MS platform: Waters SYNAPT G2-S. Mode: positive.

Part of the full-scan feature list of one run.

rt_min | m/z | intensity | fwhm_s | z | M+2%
12.01 | 820.641 | 2.8e2 | 10 | 1 | -
12.01 | 748.594 | 2.8e2 | 8 | - | -
12.01 | 788.581 | 2.7e2 | 8 | - | -
12.03 | 764.554 | 6.5e2 | 13 | - | -
12.03 | 815.644 | 6.1e2 | 23 | - | -
12.03 | 462.290 | 5.5e2 | 12 | - | -
12.03 | 871.722 | 5.2e2 | 18 | - | -
12.03 | 593.411 | 2.7e2 | 7 | - | -
12.03 | 922.728 | 2.5e2 | 17 | - | -
12.03 | 835.754 | 2.5e2 | 7 | - | -
12.05 | 776.622 | 5.4e2 | 20 | - | -
12.05 | 846.692 | 4.9e2 | 9 | - | -
12.05 | 816.581 | 4.6e2 | 12 | - | -
12.05 | 732.523 | 3.3e2 | 11 | - | -
12.05 | 883.713 | 3.1e2 | 16 | 1 | -
12.05 | 819.646 | 3.1e2 | 13 | - | -
12.05 | 777.546 | 2.9e2 | 18 | - | -
12.05 | 312.362 | 2.8e2 | 34 | - | -
12.05 | 920.703 | 2.5e2 | 8 | - | -
12.06 | 775.614 | 4.7e2 | 22 | - | -
12.06 | 473.308 | 4.7e2 | 35 | - | -
12.06 | 818.632 | 4.6e2 | 15 | 1 | -
12.06 | 583.404 | 3.4e2 | 34 | - | -
12.06 | 859.720 | 3.2e2 | 31 | - | -
12.06 | 720.532 | 2.8e2 | 7 | - | -
12.06 | 828.702 | 2.6e2 | 10 | - | -
12.06 | 377.325 | 2.6e2 | 18 | - | -
12.06 | 876.718 | 2.6e2 | 9 | - | -
12.08 | 771.558 | 4.2e2 | 34 | - | -
12.08 | 816.652 | 3.7e2 | 34 | - | -
12.08 | 793.600 | 3.3e2 | 15 | - | -
12.08 | 696.596 | 3.2e2 | 12 | - | -
12.08 | 799.678 | 2.9e2 | 36 | - | -
12.08 | 731.576 | 2.8e2 | 14 | - | -
12.08 | 855.744 | 2.7e2 | 12 | - | -
12.08 | 717.557 | 2.7e2 | 17 | - | -
12.08 | 718.559 | 2.5e2 | 27 | - | -
12.10 | 691.496 | 5.8e2 | 11 | - | -
12.10 | 897.725 | 5.2e2 | 10 | - | -
12.10 | 789.641 | 4.9e2 | 25 | 1 | -
12.10 | 756.631 | 4.2e2 | 19 | - | -
12.10 | 787.615 | 3.2e2 | 7 | - | -
12.10 | 870.638 | 3.1e2 | 11 | - | -
12.10 | 685.436 | 2.7e2 | 8 | - | -
12.13 | 796.736 | 1.4e3 | 17 | - | -
12.13 | 845.690 | 8.2e2 | 17 | - | -
12.13 | 809.567 | 6.7e2 | 15 | - | -
12.13 | 820.736 | 6.5e2 | 8 | - | -
12.13 | 485.302 | 5.5e2 | 32 | - | -
12.13 | 557.411 | 5.1e2 | 14 | - | -
12.13 | 903.726 | 4.8e2 | 16 | - | -
12.13 | 742.624 | 4.4e2 | 14 | - | -
12.13 | 898.766 | 4.0e2 | 42 | - | -
12.13 | 874.787 | 4.0e2 | 11 | - | -
12.13 | 549.485 | 3.9e2 | 33 | - | -
12.13 | 517.334 | 3.8e2 | 42 | - | -
12.13 | 766.696 | 3.7e2 | 13 | - | -
12.13 | 876.705 | 3.6e2 | 24 | - | -
12.13 | 804.648 | 3.5e2 | 12 | - | -
12.13 | 761.604 | 3.4e2 | 58 | - | -
12.13 | 851.788 | 3.2e2 | 11 | - | -
12.13 | 773.659 | 3.0e2 | 10 | - | -
12.13 | 841.722 | 2.9e2 | 26 | - | -
12.13 | 313.185 | 2.9e2 | 15 | - | -
12.13 | 577.517 | 2.9e2 | 26 | - | -
12.13 | 871.740 | 2.7e2 | 19 | - | -
12.13 | 430.243 | 2.6e2 | 13 | - | -
12.14 | 752.073 | 7.2e2 | 15 | 2 | -
12.14 | 783.568 | 7.2e2 | 7 | - | -
12.14 | 832.686 | 5.6e2 | 26 | - | -
12.14 | 788.638 | 5.3e2 | 11 | - | -
12.14 | 733.511 | 4.1e2 | 8 | - | -
12.14 | 762.567 | 4.1e2 | 18 | 1 | -
12.14 | 830.673 | 4.0e2 | 16 | - | -
12.14 | 706.500 | 3.7e2 | 12 | - | -
12.14 | 647.484 | 3.6e2 | 15 | - | -
12.14 | 877.652 | 3.0e2 | 24 | - | -
12.14 | 813.697 | 3.0e2 | 7 | - | -
12.14 | 745.623 | 2.9e2 | 8 | - | -
12.14 | 418.261 | 2.7e2 | 11 | - | -
12.14 | 421.229 | 2.6e2 | 11 | - | -
12.14 | 842.696 | 2.6e2 | 8 | - | -
12.14 | 872.766 | 2.6e2 | 32 | - | -
12.16 | 689.484 | 5.2e2 | 20 | - | -
12.16 | 774.606 | 5.0e2 | 18 | 1 | -
12.16 | 844.691 | 4.7e2 | 11 | - | -
12.16 | 806.566 | 4.5e2 | 8 | 1 | -
12.16 | 734.532 | 4.5e2 | 14 | - | -
12.16 | 834.746 | 4.2e2 | 17 | - | -
12.16 | 898.727 | 3.8e2 | 20 | - | -
12.16 | 920.731 | 3.3e2 | 16 | - | -
12.16 | 742.615 | 2.9e2 | 25 | - | -
12.16 | 831.656 | 2.7e2 | 12 | - | -
12.16 | 550.415 | 2.6e2 | 21 | - | -
12.18 | 663.452 | 6.0e2 | 20 | - | -
12.18 | 703.547 | 2.7e2 | 17 | - | -
12.18 | 856.729 | 2.6e2 | 7 | - | -
12.18 | 506.186 | 2.6e2 | 20 | - | -
12.18 | 822.664 | 2.5e2 | 11 | - | -
12.19 | 751.571 | 9.1e2 | 13 | 2 | -
